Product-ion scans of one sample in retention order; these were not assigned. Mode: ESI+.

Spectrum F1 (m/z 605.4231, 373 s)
605.4220 ... 1000 / 603.3799 ... 29 /
229.1601 ... 25 / 365.1273 ... 24 /
399.3179 ... 21 / 567.3321 ... 21 /
602.2037 ... 20 / 337.1168 ... 19 /
203.1404 ... 19 / 275.1960 ... 18 /
293.2280 ... 18 / 119.0947 ... 17 /
222.1287 ... 17 / 291.1986 ... 17 /
329.2057 ... 17 / 331.1136 ... 17 /
107.0873 ... 17 / 125.1001 ... 17

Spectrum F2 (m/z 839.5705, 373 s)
839.5701 ... 1000 / 837.5414 ... 21 /
119.0838 ... 15 / 121.1018 ... 14 /
180.1024 ... 13 / 109.1015 ... 12 /
201.1656 ... 11 / 221.1172 ... 10 /
836.5069 ... 10 / 184.0780 ... 10 /
621.3248 ... 10 / 501.3140 ... 10 /
167.1002 ... 10 / 338.3535 ... 10 /
513.2832 ... 10 / 511.3721 ... 10 /
837.4479 ... 9 / 193.1454 ... 9

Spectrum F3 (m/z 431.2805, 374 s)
431.2801 ... 1000 / 429.3095 ... 68 /
429.2706 ... 46 / 159.1196 ... 46 /
189.1644 ... 40 / 161.1327 ... 39 /
411.3584 ... 31 / 215.1262 ... 29 /
327.1920 ... 29 / 393.3590 ... 29 /
125.1017 ... 27 / 428.9640 ... 27 /
429.3745 ... 27 / 253.1974 ... 26 /
261.1151 ... 26 / 345.1653 ... 26 /
427.0264 ... 26 / 135.0841 ... 24

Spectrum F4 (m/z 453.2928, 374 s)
453.2942 ... 1000 / 451.3094 ... 57 /
161.1295 ... 54 / 429.2853 ... 49 /
115.9024 ... 47 / 264.2155 ... 45 /
135.0841 ... 45 / 224.1040 ... 41 /
144.0715 ... 40 / 286.2620 ... 39 /
295.1603 ... 39 / 159.1203 ... 39 /
219.0071 ... 39 / 435.3052 ... 39 /
187.1160 ... 38 / 217.1629 ... 38 /
252.1985 ... 38 / 266.1876 ... 37

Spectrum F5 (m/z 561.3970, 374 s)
561.3970 ... 1000 / 559.3444 ... 34 /
105.0658 ... 23 / 302.2035 ... 19 /
163.0757 ... 17 / 173.1297 ... 17 /
345.2684 ... 17 / 121.1023 ... 16 /
182.1095 ... 16 / 183.1441 ... 16 /
255.1598 ... 15 / 117.0691 ... 15 /
359.2678 ... 15 / 232.1447 ... 15 /
323.1328 ... 15 / 326.6669 ... 15 /
197.1287 ... 14 / 412.8417 ... 14

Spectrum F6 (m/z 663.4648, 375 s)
663.4656 ... 1000 / 184.0741 ... 20 /
661.4313 ... 19 / 365.1364 ... 18 /
660.4007 ... 16 / 147.1132 ... 15 /
133.1015 ... 13 / 419.2816 ... 12 /
661.3445 ... 12 / 547.3641 ... 12 /
145.0997 ... 11 / 293.1680 ... 11 /
229.1434 ... 10 / 465.2392 ... 10 /
209.0768 ... 10 / 477.2700 ... 9 /
546.3470 ... 9 / 317.1741 ... 9

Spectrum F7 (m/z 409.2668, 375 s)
409.2649 ... 1000 / 95.0841 ... 107 /
407.2882 ... 96 / 407.2758 ... 89 /
375.3047 ... 86 / 161.1015 ... 80 /
183.1106 ... 75 / 155.0076 ... 69 /
177.1100 ... 63 / 239.1832 ... 63 /
298.1416 ... 63 / 385.2343 ... 63 /
250.1059 ... 61 / 264.1960 ... 61 /
175.1561 ... 59 / 186.1298 ... 59 /
253.1974 ... 59 / 407.3075 ... 59

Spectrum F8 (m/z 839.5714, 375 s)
839.5688 ... 1000 / 837.5703 ... 68 /
837.5172 ... 53 / 184.0705 ... 49 /
179.1403 ... 34 / 227.1351 ... 34 /
151.1122 ... 33 / 199.1132 ... 30 /
351.2133 ... 26 / 212.1476 ... 25 /
547.3305 ... 25 / 761.4911 ... 25 /
837.4119 ... 25 / 515.3034 ... 24 /
707.5011 ... 23 / 146.1123 ... 23 /
837.1850 ... 22 / 509.3372 ... 21

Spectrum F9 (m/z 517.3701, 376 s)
517.3712 ... 1000 / 515.3701 ... 300 /
195.0947 ... 26 / 227.1278 ... 25 /
171.0960 ... 20 / 256.1805 ... 17 /
514.3517 ... 17 / 221.1212 ... 17 /
375.1789 ... 17 / 175.0518 ... 17 /
109.1010 ... 16 / 373.9603 ... 16 /
207.1735 ... 16 / 267.1586 ... 16 /
181.0912 ... 16 / 178.2233 ... 15 /
101.9864 ... 15 / 139.1848 ... 15

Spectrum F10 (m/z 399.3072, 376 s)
399.3074 ... 1000 / 233.1965 ... 71 /
358.2358 ... 67 / 322.3897 ... 63 /
328.0198 ... 63 / 263.1079 ... 62 /
176.1559 ... 60 / 283.0847 ... 60 /
175.0729 ... 59 / 227.0638 ... 58 /
145.0973 ... 55 / 367.2991 ... 55 /
116.9968 ... 54 / 62.9147 ... 51 /
191.0590 ... 51 / 295.1277 ... 51 /
223.1227 ... 50 / 180.0971 ... 49

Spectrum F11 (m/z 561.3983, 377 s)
561.3959 ... 1000 / 547.3563 ... 443 /
559.3190 ... 429 / 559.3500 ... 429 /
193.1215 ... 321 / 319.2213 ... 301 /
177.0915 ... 281 / 159.1121 ... 263 /
401.2594 ... 250 / 485.3321 ... 236 /
361.2343 ... 220 / 391.2055 ... 209 /
273.1890 ... 203 / 541.4058 ... 203 /
163.1180 ... 196 / 341.0840 ... 196 /
363.2288 ... 196 / 526.8924 ... 193

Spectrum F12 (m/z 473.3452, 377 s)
473.3438 ... 1000 / 159.1247 ... 31 /
175.1507 ... 31 / 161.1327 ... 26 /
470.3186 ... 24 / 470.2097 ... 22 /
185.1382 ... 21 / 347.2077 ... 21 /
129.0785 ... 20 / 396.8263 ... 20 /
111.0831 ... 20 / 471.3533 ... 19 /
137.0255 ... 19 / 131.0880 ... 19 /
312.2344 ... 19 / 429.2729 ... 19 /
136.9487 ... 18 / 174.1348 ... 18

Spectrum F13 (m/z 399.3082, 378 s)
399.3095 ... 1000 / 397.3077 ... 87 /
131.0948 ... 66 / 339.3015 ... 58 /
121.9809 ... 56 / 109.0802 ... 55 /
188.1565 ... 53 / 199.0683 ... 53 /
207.0990 ... 53 / 91.0504 ... 50 /
221.0867 ... 50 / 318.1974 ... 50 /
283.2554 ... 49 / 374.0949 ... 49 /
143.0827 ... 47 / 203.1007 ... 45 /
177.1232 ... 44 / 123.1168 ... 42

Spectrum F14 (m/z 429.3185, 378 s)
429.3192 ... 1000 / 159.1221 ... 31 /
192.9520 ... 29 / 135.1211 ... 27 /
173.0021 ... 26 / 135.0425 ... 25 /
281.1842 ... 24 / 384.2436 ... 24 /
107.0845 ... 24 / 347.2336 ... 24 /
91.8681 ... 23 / 119.1164 ... 22 /
265.2087 ... 22 / 234.1053 ... 22 /
303.3108 ... 22 / 367.2724 ... 22 /
215.1718 ... 21 / 191.1057 ... 21

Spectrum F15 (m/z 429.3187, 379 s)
429.3179 ... 1000 / 107.0831 ... 34 /
203.0694 ... 23 / 147.1187 ... 22 /
174.1111 ... 22 / 293.2278 ... 22 /
317.8036 ... 22 / 360.2520 ... 22 /
95.9415 ... 20 / 119.0772 ... 19 /
70.9780 ... 18 / 143.8782 ... 18 /
145.1068 ... 18 / 227.1475 ... 18 /
261.0988 ... 18 / 311.2888 ... 18 /
226.0908 ... 17 / 228.0655 ... 17

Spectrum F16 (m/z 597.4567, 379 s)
595.3560 ... 1000 / 594.3772 ... 537 /
109.0982 ... 503 / 143.0873 ... 474 /
595.3935 ... 440 / 495.8451 ... 366 /
203.1447 ... 349 / 221.1516 ... 337 /
175.1438 ... 326 / 137.1349 ... 320 /
53.0217 ... 314 / 254.1981 ... 314 /
284.0355 ... 314 / 131.0833 ... 309 /
169.1300 ... 309 / 200.9581 ... 309 /
233.0809 ... 309 / 249.0816 ... 309

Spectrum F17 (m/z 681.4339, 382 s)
681.4319 ... 1000 / 184.0733 ... 580 /
679.4335 ... 391 / 493.3288 ... 219 /
678.4799 ... 194 / 677.4745 ... 139 /
678.4268 ... 123 / 325.1934 ... 122 /
133.1038 ... 121 / 662.4161 ... 104 /
124.9964 ... 99 / 539.3250 ... 99 /
429.2688 ... 89 / 173.1327 ... 88 /
159.1146 ... 87 / 163.1148 ... 84 /
434.3266 ... 84 / 495.3393 ... 84

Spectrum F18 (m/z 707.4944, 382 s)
707.4926 ... 1000 / 325.1972 ... 14 /
184.0732 ... 13 / 705.4384 ... 12 /
145.1021 ... 10 / 405.3019 ... 9 /
487.3248 ... 8 / 188.0692 ... 8 /
704.4612 ... 8 / 287.1947 ... 7 /
351.2114 ... 7 / 527.4266 ... 7 /
531.3588 ... 7 / 281.1829 ... 7 /
326.2122 ... 7 / 501.0086 ... 7 /
547.3668 ... 7 / 161.1327 ... 6

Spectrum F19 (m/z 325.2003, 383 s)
325.1972 ... 1000 / 269.1358 ... 206 /
52.0374 ... 132 / 219.0599 ... 118 /
163.1126 ... 116 / 261.0507 ... 106 /
169.0734 ... 95 / 222.0604 ... 95 /
186.2410 ... 92 / 208.0874 ... 92 /
173.1337 ... 87 / 137.0976 ... 76 /
98.9844 ... 73 / 115.0518 ... 73 /
132.9500 ... 73 / 133.0670 ... 64 /
201.0258 ... 64 / 108.9659 ... 59

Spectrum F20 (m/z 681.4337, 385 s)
681.4303 ... 1000 / 678.4672 ... 155 /
679.4369 ... 138 / 184.0708 ... 135 /
678.4183 ... 130 / 494.3214 ... 118 /
493.3252 ... 86 / 105.0678 ... 75 /
159.1170 ... 74 / 240.1250 ... 72 /
491.3593 ... 68 / 549.3480 ... 67 /
663.4198 ... 66 / 275.1997 ... 65 /
163.1125 ... 61 / 475.3068 ... 61 /
664.3953 ... 57 / 529.4146 ... 56

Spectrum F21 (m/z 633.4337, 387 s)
633.4293 ... 1000 / 631.4141 ... 225 /
123.0792 ... 169 / 337.0999 ... 151 /
139.1097 ... 143 / 355.2723 ... 136 /
515.3057 ... 134 / 239.1817 ... 127 /
335.1847 ... 127 / 631.3411 ... 127 /
615.3907 ... 123 / 200.1218 ... 120 /
248.1630 ... 116 / 333.1996 ... 111 /
347.2669 ... 107 / 235.1170 ... 106 /
95.0865 ... 104 / 125.0705 ... 104

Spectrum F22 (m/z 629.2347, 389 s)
629.2343 ... 1000 / 261.1063 ... 333 /
409.1219 ... 325 / 147.1149 ... 245 /
491.2816 ... 184 / 627.3901 ... 176 /
317.1744 ... 168 / 107.0867 ... 164 /
149.0595 ... 152 / 303.2237 ... 148 /
173.0909 ... 144 / 507.1990 ... 142 /
439.3636 ... 138 / 203.1827 ... 136 /
131.0811 ... 134 / 626.6991 ... 128 /
187.1503 ... 126 / 410.1501 ... 126

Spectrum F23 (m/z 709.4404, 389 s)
707.4915 ... 1000 / 706.4588 ... 86 /
184.0735 ... 85 / 705.4756 ... 84 /
521.3495 ... 82 / 227.1230 ... 75 /
173.1321 ... 71 / 528.4247 ... 66 /
409.2559 ... 64 / 277.1803 ... 61 /
229.1432 ... 56 / 401.2295 ... 54 /
483.3405 ... 54 / 263.2400 ... 53 /
389.2309 ... 53 / 523.3448 ... 53 /
211.0914 ... 52 / 421.2325 ... 52

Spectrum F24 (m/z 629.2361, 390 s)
629.2368 ... 1000 / 317.1693 ... 251 /
409.1248 ... 210 / 261.1073 ... 184 /
262.1145 ... 165 / 507.1989 ... 153 /
105.0341 ... 150 / 627.3845 ... 150 /
105.0728 ... 141 / 163.0789 ... 134 /
592.8788 ... 134 / 161.0973 ... 130 /
335.1880 ... 130 / 627.4416 ... 130 /
553.3529 ... 128 / 333.1858 ... 125 /
429.2975 ... 124 / 215.1397 ... 116

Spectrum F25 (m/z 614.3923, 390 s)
614.3927 ... 1000 / 611.3736 ... 64 /
411.2794 ... 63 / 157.1117 ... 55 /
335.2673 ... 53 / 553.3548 ... 53 /
611.4073 ... 48 / 365.2362 ... 46 /
245.2208 ... 45 / 165.0868 ... 43 /
147.0826 ... 41 / 119.0859 ... 40 /
355.2685 ... 40 / 129.0581 ... 39 /
612.4378 ... 39 / 611.7111 ... 37 /
141.0715 ... 36 / 580.3278 ... 36

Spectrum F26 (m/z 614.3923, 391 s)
614.3927 ... 1000 / 611.4173 ... 194 /
189.1689 ... 119 / 611.3821 ... 108 /
311.2524 ... 98 / 451.3145 ... 96 /
261.1160 ... 89 / 393.3241 ... 89 /
345.2057 ... 75 / 299.1939 ... 74 /
407.3394 ... 74 / 612.3813 ... 74 /
254.1569 ... 72 / 159.1296 ... 70 /
403.3292 ... 69 / 199.0738 ... 68 /
349.2596 ... 68 / 109.1030 ... 67

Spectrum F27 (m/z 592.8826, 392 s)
592.8777 ... 1000 / 591.3815 ... 335 /
551.3315 ... 212 / 589.3552 ... 207 /
552.3412 ... 136 / 589.4094 ... 103 /
411.3640 ... 100 / 165.1263 ... 95 /
590.3762 ... 93 / 219.1320 ... 84 /
590.4299 ... 73 / 552.3989 ... 69 /
327.1896 ... 66 / 507.8774 ... 66 /
147.1259 ... 64 / 293.1649 ... 64 /
554.3517 ... 63 / 193.1618 ... 62

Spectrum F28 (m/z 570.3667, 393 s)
570.3666 ... 1000 / 567.3815 ... 49 /
553.3801 ... 28 / 446.1466 ... 27 /
553.7368 ... 26 / 175.1466 ... 25 /
539.6306 ... 25 / 568.3687 ... 25 /
160.0969 ... 24 / 203.1461 ... 24 /
375.2651 ... 24 / 513.3710 ... 24 /
396.7194 ... 23 / 152.0632 ... 22 /
480.6821 ... 22 / 267.1748 ... 22 /
370.6682 ... 22 / 402.2998 ... 22

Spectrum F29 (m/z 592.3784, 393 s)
592.3774 ... 1000 / 311.2555 ... 268 /
589.3847 ... 265 / 553.3422 ... 211 /
590.3743 ... 194 / 551.3248 ... 146 /
267.1173 ... 121 / 554.3544 ... 121 /
123.1168 ... 112 / 239.1894 ... 106 /
552.3294 ... 94 / 437.3281 ... 93 /
388.2534 ... 89 / 237.1159 ... 88 /
163.1039 ... 85 / 553.4608 ... 85 /
337.0976 ... 84 / 407.1885 ... 79

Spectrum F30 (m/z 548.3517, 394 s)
548.3537 ... 1000 / 545.3409 ... 134 /
546.3444 ... 126 / 403.2816 ... 30 /
311.2492 ... 29 / 237.1456 ... 28 /
339.2958 ... 28 / 193.1186 ... 28 /
249.1792 ... 28 / 251.1241 ... 28 /
205.1121 ... 25 / 515.3307 ... 20 /
177.1153 ... 20 / 144.0740 ... 20 /
532.4033 ... 20 / 247.1336 ... 19 /
346.2524 ... 19 / 159.1171 ... 19

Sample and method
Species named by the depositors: Homo sapiens
Acquired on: maXis
Study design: Swab samples were collected from a laptop surface and analysed by LC-MS/MS to profile surface chemistry.
Preparation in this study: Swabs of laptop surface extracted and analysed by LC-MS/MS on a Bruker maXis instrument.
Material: laptop surface swab
Setting: laptop surface
Study: laptop v3
Accession: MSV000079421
